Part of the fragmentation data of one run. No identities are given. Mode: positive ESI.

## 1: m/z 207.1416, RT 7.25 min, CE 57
moz=85.0284; ab=1000 | moz=104.9023; ab=110 | moz=127.8949; ab=88 | moz=207.1416; ab=502

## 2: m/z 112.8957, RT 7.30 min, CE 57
moz=85.0317; ab=344 | moz=105.0575; ab=343 | moz=105.8846; ab=366 | moz=111.0904; ab=332 | moz=112.8957; ab=1000

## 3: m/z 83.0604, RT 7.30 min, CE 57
moz=55.0543; ab=48 | moz=83.0604; ab=1000

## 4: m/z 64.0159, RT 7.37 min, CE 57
moz=51.2771; ab=854 | moz=54.0443; ab=893 | moz=54.5977; ab=887 | moz=55.0744; ab=870 | moz=56.0892; ab=1000 | moz=56.2388; ab=948 | moz=56.3149; ab=891 | moz=57.7236; ab=942 | moz=59.3779; ab=850 | moz=61.6556; ab=854

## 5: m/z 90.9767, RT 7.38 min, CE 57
moz=55.4376; ab=897 | moz=58.7928; ab=1000 | moz=87.4411; ab=843

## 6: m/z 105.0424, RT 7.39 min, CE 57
moz=54.1451; ab=847 | moz=87.4240; ab=1000 | moz=88.2063; ab=890 | moz=88.9552; ab=966 | moz=99.0489; ab=935

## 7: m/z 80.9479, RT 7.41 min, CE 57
moz=51.9468; ab=96 | moz=52.9837; ab=112 | moz=80.9479; ab=1000

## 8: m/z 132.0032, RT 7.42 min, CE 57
moz=60.2508; ab=105 | moz=70.6582; ab=110 | moz=86.0965; ab=1000 | moz=93.3011; ab=115

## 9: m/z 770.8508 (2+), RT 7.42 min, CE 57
moz=158.9641; ab=884 | moz=226.9514; ab=895 | moz=294.9377; ab=89 | moz=362.9261; ab=869 | moz=430.9135; ab=1000 | moz=498.9012; ab=169 | moz=566.8871; ab=84 | moz=634.8738; ab=44 | moz=702.8619; ab=48 | moz=770.8439; ab=37

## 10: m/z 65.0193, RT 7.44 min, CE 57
moz=50.4340; ab=923 | moz=52.2515; ab=762 | moz=54.7983; ab=750 | moz=54.8541; ab=830 | moz=55.2079; ab=906 | moz=57.2598; ab=800 | moz=59.5576; ab=809 | moz=60.5573; ab=802 | moz=60.7906; ab=1000 | moz=62.4611; ab=803

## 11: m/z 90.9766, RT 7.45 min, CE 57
moz=52.3554; ab=1000 | moz=64.4499; ab=855

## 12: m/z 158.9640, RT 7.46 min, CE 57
moz=90.9767; ab=1000

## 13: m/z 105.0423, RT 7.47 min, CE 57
moz=55.2232; ab=982 | moz=63.3878; ab=870 | moz=71.9764; ab=876 | moz=82.8305; ab=863 | moz=85.0241; ab=1000

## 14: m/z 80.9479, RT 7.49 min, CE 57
moz=53.5173; ab=70 | moz=64.6725; ab=96 | moz=80.9479; ab=1000

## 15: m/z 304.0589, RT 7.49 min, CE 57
moz=84.8083; ab=61 | moz=90.9767; ab=1000 | moz=100.6971; ab=59 | moz=236.0722; ab=74 | moz=251.7592; ab=69

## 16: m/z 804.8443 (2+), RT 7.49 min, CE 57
moz=158.9641; ab=705 | moz=226.9514; ab=1000 | moz=362.9270; ab=271 | moz=430.9142; ab=297 | moz=498.8993; ab=176 | moz=566.8884; ab=212 | moz=634.8744; ab=153 | moz=702.8615; ab=180 | moz=770.8499; ab=136 | moz=838.8245; ab=59

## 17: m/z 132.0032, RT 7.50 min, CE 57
moz=59.4217; ab=304 | moz=79.0597; ab=303 | moz=86.0964; ab=1000 | moz=93.5746; ab=345 | moz=115.6149; ab=268 | moz=118.4361; ab=312

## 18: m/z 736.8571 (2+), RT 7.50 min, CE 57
moz=158.9640; ab=615 | moz=226.9515; ab=1000 | moz=294.9373; ab=58 | moz=362.9263; ab=295 | moz=430.9135; ab=396 | moz=498.9014; ab=189 | moz=566.8873; ab=174 | moz=634.8719; ab=124 | moz=702.8665; ab=94 | moz=770.8480; ab=60

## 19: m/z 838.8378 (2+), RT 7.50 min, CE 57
moz=158.9641; ab=698 | moz=226.9514; ab=600 | moz=294.9388; ab=47 | moz=362.9261; ab=416 | moz=430.9136; ab=1000 | moz=498.9012; ab=294 | moz=566.8883; ab=195 | moz=634.8746; ab=69 | moz=702.8624; ab=53 | moz=770.8473; ab=36

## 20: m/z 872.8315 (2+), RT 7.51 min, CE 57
moz=158.9641; ab=561 | moz=226.9514; ab=1000 | moz=362.9267; ab=219 | moz=430.9138; ab=281 | moz=498.9038; ab=129 | moz=566.8878; ab=167 | moz=634.8750; ab=133 | moz=702.8635; ab=175 | moz=770.8488; ab=146 | moz=838.8372; ab=129

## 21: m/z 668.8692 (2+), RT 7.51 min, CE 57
moz=158.9641; ab=726 | moz=226.9515; ab=1000 | moz=294.9406; ab=71 | moz=362.9280; ab=329 | moz=430.9142; ab=569 | moz=491.7058; ab=43 | moz=498.8987; ab=186 | moz=566.8870; ab=179 | moz=634.8761; ab=83 | moz=1258.4087; ab=43

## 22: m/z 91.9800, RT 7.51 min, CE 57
moz=64.9163; ab=975 | moz=66.8027; ab=917 | moz=82.3514; ab=970 | moz=82.6646; ab=1000

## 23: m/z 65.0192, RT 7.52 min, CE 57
moz=53.0968; ab=1000 | moz=53.9705; ab=983

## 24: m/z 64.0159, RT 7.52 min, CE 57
moz=51.1966; ab=1000 | moz=59.4882; ab=912

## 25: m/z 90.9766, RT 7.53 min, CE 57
moz=79.2524; ab=857 | moz=84.3983; ab=1000 | moz=89.4142; ab=932

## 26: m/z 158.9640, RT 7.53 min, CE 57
moz=90.9766; ab=1000

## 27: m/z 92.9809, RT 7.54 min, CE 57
moz=67.6958; ab=830 | moz=80.2547; ab=917 | moz=83.2169; ab=1000

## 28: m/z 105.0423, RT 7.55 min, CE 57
moz=58.1926; ab=898 | moz=60.0368; ab=731 | moz=72.1332; ab=812 | moz=75.7867; ab=781 | moz=88.3726; ab=1000

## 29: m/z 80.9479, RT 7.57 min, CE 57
moz=68.5985; ab=152 | moz=70.8874; ab=166 | moz=80.9480; ab=1000

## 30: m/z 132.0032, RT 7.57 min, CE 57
moz=50.7205; ab=139 | moz=61.0634; ab=145 | moz=86.0966; ab=1000 | moz=92.9162; ab=190

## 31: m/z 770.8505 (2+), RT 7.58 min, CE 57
moz=158.9639; ab=806 | moz=226.9512; ab=889 | moz=294.9385; ab=116 | moz=362.9259; ab=896 | moz=430.9132; ab=1000 | moz=498.9013; ab=185 | moz=566.8865; ab=85 | moz=634.8752; ab=40 | moz=702.8658; ab=39

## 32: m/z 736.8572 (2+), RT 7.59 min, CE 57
moz=158.9640; ab=719 | moz=226.9513; ab=1000 | moz=294.9382; ab=50 | moz=362.9270; ab=296 | moz=430.9133; ab=396 | moz=498.9011; ab=133 | moz=566.8835; ab=153 | moz=634.8817; ab=102 | moz=702.8619; ab=111 | moz=770.8422; ab=108

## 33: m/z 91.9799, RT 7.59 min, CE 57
moz=52.5252; ab=876 | moz=69.8734; ab=874 | moz=80.0312; ab=919 | moz=86.0341; ab=1000

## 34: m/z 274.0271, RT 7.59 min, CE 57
moz=206.0178; ab=37 | moz=206.0399; ab=1000

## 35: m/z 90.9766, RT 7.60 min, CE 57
moz=65.0892; ab=949 | moz=90.9760; ab=1000

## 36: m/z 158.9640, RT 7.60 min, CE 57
moz=90.9766; ab=1000

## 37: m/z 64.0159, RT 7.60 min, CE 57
moz=60.7551; ab=1000

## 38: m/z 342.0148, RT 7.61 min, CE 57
moz=174.0137; ab=30 | moz=206.0180; ab=45 | moz=206.0399; ab=1000

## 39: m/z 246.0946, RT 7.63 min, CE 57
moz=228.0839; ab=33 | moz=246.0946; ab=1000

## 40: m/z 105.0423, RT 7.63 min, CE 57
moz=67.0158; ab=971 | moz=70.6000; ab=1000 | moz=72.7712; ab=896

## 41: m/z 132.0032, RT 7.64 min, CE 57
moz=50.1107; ab=137 | moz=61.2941; ab=170 | moz=86.0964; ab=1000 | moz=93.1269; ab=164

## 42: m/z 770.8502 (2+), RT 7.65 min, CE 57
moz=158.9639; ab=832 | moz=226.9512; ab=916 | moz=294.9383; ab=108 | moz=362.9258; ab=912 | moz=430.9131; ab=1000 | moz=498.9011; ab=201 | moz=566.8876; ab=93 | moz=634.8720; ab=52 | moz=702.8620; ab=40

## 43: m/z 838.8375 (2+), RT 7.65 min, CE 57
moz=158.9640; ab=800 | moz=226.9513; ab=671 | moz=294.9387; ab=47 | moz=362.9260; ab=414 | moz=430.9135; ab=1000 | moz=498.9012; ab=296 | moz=566.8876; ab=186 | moz=634.8794; ab=75 | moz=702.8600; ab=59 | moz=770.8447; ab=34

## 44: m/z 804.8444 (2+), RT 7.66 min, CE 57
moz=158.9639; ab=494 | moz=226.9514; ab=1000 | moz=362.9266; ab=221 | moz=430.9140; ab=353 | moz=498.8997; ab=169 | moz=566.8866; ab=244 | moz=634.8776; ab=149 | moz=702.8632; ab=187 | moz=770.8516; ab=123 | moz=838.8311; ab=104

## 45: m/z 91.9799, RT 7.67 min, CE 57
moz=52.8481; ab=833 | moz=79.3035; ab=995 | moz=83.8289; ab=1000 | moz=83.9846; ab=801 | moz=86.4080; ab=771

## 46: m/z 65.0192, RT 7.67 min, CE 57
moz=50.2045; ab=879 | moz=50.5123; ab=902 | moz=52.1872; ab=945 | moz=52.2789; ab=886 | moz=54.2659; ab=898 | moz=58.8944; ab=899 | moz=60.8021; ab=976 | moz=60.8971; ab=881 | moz=61.1451; ab=1000 | moz=62.6906; ab=933

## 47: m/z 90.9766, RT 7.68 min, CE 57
moz=60.1729; ab=1000 | moz=64.5439; ab=866

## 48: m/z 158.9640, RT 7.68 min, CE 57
moz=90.9766; ab=1000

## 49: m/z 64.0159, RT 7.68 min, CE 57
moz=51.1884; ab=824 | moz=51.6658; ab=1000 | moz=53.7276; ab=905 | moz=54.1691; ab=814 | moz=58.2583; ab=835 | moz=59.5794; ab=883 | moz=59.6042; ab=863 | moz=59.8008; ab=990 | moz=60.4864; ab=773 | moz=61.2741; ab=806

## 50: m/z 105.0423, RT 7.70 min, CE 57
moz=98.5898; ab=1000

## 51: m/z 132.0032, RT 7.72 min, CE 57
moz=65.2003; ab=158 | moz=73.0335; ab=190 | moz=86.0964; ab=1000

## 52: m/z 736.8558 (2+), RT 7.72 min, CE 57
moz=158.9641; ab=693 | moz=226.9513; ab=1000 | moz=294.9391; ab=71 | moz=362.9261; ab=294 | moz=430.9143; ab=448 | moz=498.9047; ab=193 | moz=566.8876; ab=194 | moz=634.8759; ab=120 | moz=702.8687; ab=144 | moz=770.8570; ab=60

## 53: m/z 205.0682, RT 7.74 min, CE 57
moz=149.0230; ab=63 | moz=184.2217; ab=30 | moz=205.0682; ab=1000

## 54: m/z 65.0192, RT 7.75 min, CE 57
moz=50.4953; ab=791 | moz=51.2260; ab=890 | moz=53.0236; ab=804 | moz=54.6477; ab=805 | moz=55.9484; ab=857 | moz=60.3394; ab=902 | moz=62.3499; ab=820 | moz=62.6627; ab=849 | moz=63.2943; ab=1000 | moz=63.3705; ab=828

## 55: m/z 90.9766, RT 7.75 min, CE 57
moz=61.6153; ab=1000 | moz=64.4038; ab=742 | moz=66.7658; ab=742 | moz=71.9984; ab=839 | moz=85.0914; ab=751

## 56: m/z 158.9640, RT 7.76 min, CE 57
moz=90.9766; ab=1000

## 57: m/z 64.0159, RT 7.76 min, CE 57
moz=50.0301; ab=808 | moz=51.5726; ab=938 | moz=53.0815; ab=931 | moz=53.6265; ab=862 | moz=53.6613; ab=802 | moz=56.3896; ab=1000 | moz=57.9685; ab=907 | moz=60.7399; ab=880 | moz=60.9031; ab=872 | moz=61.7126; ab=888

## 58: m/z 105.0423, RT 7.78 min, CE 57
moz=58.7969; ab=1000 | moz=59.9207; ab=818 | moz=61.5868; ab=903 | moz=62.9672; ab=933 | moz=65.1970; ab=826 | moz=66.9854; ab=862

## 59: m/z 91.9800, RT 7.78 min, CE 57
moz=65.1768; ab=993 | moz=68.1570; ab=1000 | moz=69.9128; ab=928

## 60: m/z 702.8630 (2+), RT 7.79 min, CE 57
moz=158.9640; ab=879 | moz=226.9513; ab=965 | moz=294.9388; ab=176 | moz=362.9258; ab=1000 | moz=430.9133; ab=667 | moz=498.8994; ab=71

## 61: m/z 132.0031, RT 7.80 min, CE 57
moz=67.6851; ab=145 | moz=74.9305; ab=150 | moz=86.0965; ab=1000

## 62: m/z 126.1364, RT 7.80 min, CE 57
moz=62.0983; ab=201 | moz=80.1310; ab=1000 | moz=103.6074; ab=31 | moz=108.0115; ab=59

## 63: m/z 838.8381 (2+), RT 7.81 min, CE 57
moz=158.9640; ab=667 | moz=226.9513; ab=584 | moz=294.9381; ab=56 | moz=362.9255; ab=391 | moz=430.9133; ab=1000 | moz=498.9006; ab=315 | moz=566.8878; ab=188 | moz=634.8777; ab=76 | moz=702.8616; ab=59 | moz=770.8507; ab=33

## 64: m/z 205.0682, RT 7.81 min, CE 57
moz=83.9806; ab=14 | moz=104.9062; ab=14 | moz=120.0805; ab=33 | moz=149.0230; ab=21 | moz=192.8661; ab=15 | moz=198.1362; ab=14 | moz=205.0683; ab=1000

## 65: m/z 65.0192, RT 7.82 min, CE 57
moz=51.1584; ab=930 | moz=52.9632; ab=935 | moz=56.5046; ab=956 | moz=57.4057; ab=1000 | moz=57.7563; ab=963 | moz=58.9211; ab=906 | moz=58.9358; ab=938 | moz=59.9501; ab=889 | moz=60.2943; ab=929 | moz=62.1669; ab=903

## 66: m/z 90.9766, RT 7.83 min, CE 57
moz=53.7113; ab=931 | moz=66.6700; ab=1000 | moz=73.8945; ab=958 | moz=87.4639; ab=805 | moz=88.1282; ab=854

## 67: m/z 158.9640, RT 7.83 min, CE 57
moz=90.9767; ab=1000

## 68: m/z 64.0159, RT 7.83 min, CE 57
moz=60.2584; ab=914 | moz=61.7611; ab=1000

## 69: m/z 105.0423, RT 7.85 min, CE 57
moz=54.9489; ab=679 | moz=60.6416; ab=700 | moz=88.0472; ab=1000 | moz=89.9718; ab=729

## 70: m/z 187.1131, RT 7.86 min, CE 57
moz=70.0650; ab=270 | moz=88.0214; ab=102 | moz=113.9524; ab=42 | moz=125.0210; ab=1000 | moz=149.9570; ab=41 | moz=178.1644; ab=46 | moz=187.1127; ab=415

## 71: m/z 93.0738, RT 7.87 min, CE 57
moz=53.0792; ab=887 | moz=57.4859; ab=822 | moz=77.3968; ab=835 | moz=84.9525; ab=858 | moz=85.6665; ab=1000

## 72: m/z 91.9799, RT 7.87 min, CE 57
moz=54.9265; ab=745 | moz=58.1314; ab=979 | moz=68.7470; ab=1000 | moz=80.1353; ab=738 | moz=85.4134; ab=723

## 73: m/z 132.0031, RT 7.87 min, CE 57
moz=86.0964; ab=1000

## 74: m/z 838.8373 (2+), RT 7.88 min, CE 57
moz=158.9641; ab=570 | moz=226.9513; ab=534 | moz=294.9384; ab=43 | moz=362.9261; ab=427 | moz=430.9135; ab=1000 | moz=498.9011; ab=306 | moz=566.8882; ab=197 | moz=634.8759; ab=70 | moz=702.8617; ab=48 | moz=770.8496; ab=34

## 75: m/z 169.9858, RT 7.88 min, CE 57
moz=73.9292; ab=83 | moz=95.0493; ab=102 | moz=169.9855; ab=1000

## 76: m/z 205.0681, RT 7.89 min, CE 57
moz=54.9630; ab=6 | moz=61.0414; ab=7 | moz=71.9220; ab=6 | moz=120.0801; ab=10 | moz=138.0401; ab=7 | moz=149.0236; ab=10 | moz=205.0681; ab=1000

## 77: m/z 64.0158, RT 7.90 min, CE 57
moz=57.3113; ab=1000 | moz=58.6662; ab=913

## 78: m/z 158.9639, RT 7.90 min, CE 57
moz=90.9766; ab=1000

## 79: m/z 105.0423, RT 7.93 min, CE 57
moz=80.6271; ab=1000 | moz=94.6676; ab=807

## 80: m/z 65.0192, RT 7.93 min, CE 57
moz=50.2178; ab=996 | moz=50.9681; ab=938 | moz=53.3699; ab=969 | moz=54.4284; ab=931 | moz=56.2592; ab=939 | moz=59.1218; ab=931 | moz=59.3066; ab=932 | moz=59.9666; ab=1000 | moz=61.2573; ab=953 | moz=63.5024; ab=970

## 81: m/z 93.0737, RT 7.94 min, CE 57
moz=53.7362; ab=904 | moz=69.2370; ab=1000

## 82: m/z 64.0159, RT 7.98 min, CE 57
moz=53.9706; ab=957 | moz=57.7311; ab=1000

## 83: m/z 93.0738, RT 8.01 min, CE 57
moz=85.4474; ab=975 | moz=90.1076; ab=1000

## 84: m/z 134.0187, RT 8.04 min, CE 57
moz=83.9814; ab=148 | moz=88.0756; ab=183 | moz=92.0593; ab=1000

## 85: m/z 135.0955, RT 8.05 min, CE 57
moz=76.9678; ab=70 | moz=86.0701; ab=53 | moz=93.0737; ab=1000 | moz=135.0958; ab=582

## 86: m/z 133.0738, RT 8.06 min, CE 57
moz=88.0583; ab=40 | moz=90.0550; ab=514 | moz=91.0582; ab=1000

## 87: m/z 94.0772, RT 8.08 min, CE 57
moz=69.9613; ab=136 | moz=78.2366; ab=146 | moz=81.3372; ab=136 | moz=89.7588; ab=140 | moz=94.0770; ab=1000

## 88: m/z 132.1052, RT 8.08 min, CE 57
moz=87.0552; ab=48 | moz=90.0549; ab=1000 | moz=114.0664; ab=33

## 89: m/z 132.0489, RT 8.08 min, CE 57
moz=87.0553; ab=47 | moz=90.0549; ab=1000

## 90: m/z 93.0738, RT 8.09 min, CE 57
moz=73.3327; ab=88 | moz=87.7746; ab=85 | moz=93.0738; ab=1000

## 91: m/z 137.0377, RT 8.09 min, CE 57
moz=66.9479; ab=63 | moz=101.8924; ab=62 | moz=119.0879; ab=79 | moz=137.0376; ab=1000

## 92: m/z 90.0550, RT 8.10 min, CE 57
moz=82.1241; ab=177 | moz=90.0547; ab=1000

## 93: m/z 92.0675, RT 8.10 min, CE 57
moz=54.9186; ab=930 | moz=72.8626; ab=826 | moz=92.0670; ab=1000

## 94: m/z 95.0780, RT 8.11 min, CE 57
moz=90.9668; ab=603 | moz=95.0783; ab=1000

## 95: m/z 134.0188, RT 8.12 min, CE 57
moz=91.8735; ab=182 | moz=92.0591; ab=1000 | moz=102.8593; ab=190 | moz=113.1541; ab=206 | moz=134.0190; ab=851

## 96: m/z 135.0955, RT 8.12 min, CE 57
moz=50.7919; ab=162 | moz=66.8392; ab=174 | moz=89.5459; ab=180 | moz=93.0737; ab=1000 | moz=119.2102; ab=204 | moz=135.0956; ab=712

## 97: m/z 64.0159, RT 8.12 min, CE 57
moz=50.8133; ab=894 | moz=54.1071; ab=878 | moz=54.1105; ab=812 | moz=55.6213; ab=826 | moz=56.5047; ab=805 | moz=58.6437; ab=1000 | moz=61.2241; ab=861 | moz=61.7183; ab=829 | moz=61.9745; ab=835 | moz=62.2285; ab=942

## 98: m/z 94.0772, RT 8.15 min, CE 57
moz=61.2742; ab=663 | moz=61.8627; ab=657 | moz=64.4276; ab=560 | moz=82.9156; ab=542 | moz=94.0773; ab=1000

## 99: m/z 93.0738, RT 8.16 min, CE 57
moz=77.2576; ab=244 | moz=93.0736; ab=1000

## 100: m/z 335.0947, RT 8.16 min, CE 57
moz=70.0651; ab=24 | moz=96.0942; ab=14 | moz=141.9567; ab=14 | moz=222.0343; ab=16 | moz=317.0834; ab=24 | moz=335.0946; ab=1000

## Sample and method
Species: Homo sapiens
Mass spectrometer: Thermo Q Exactive HF hybrid Orbitrap
Sample: time: 4 days; material: A549 cells; treatment: mock infection (DMEM only); strain: A549; genotype: Human
Title: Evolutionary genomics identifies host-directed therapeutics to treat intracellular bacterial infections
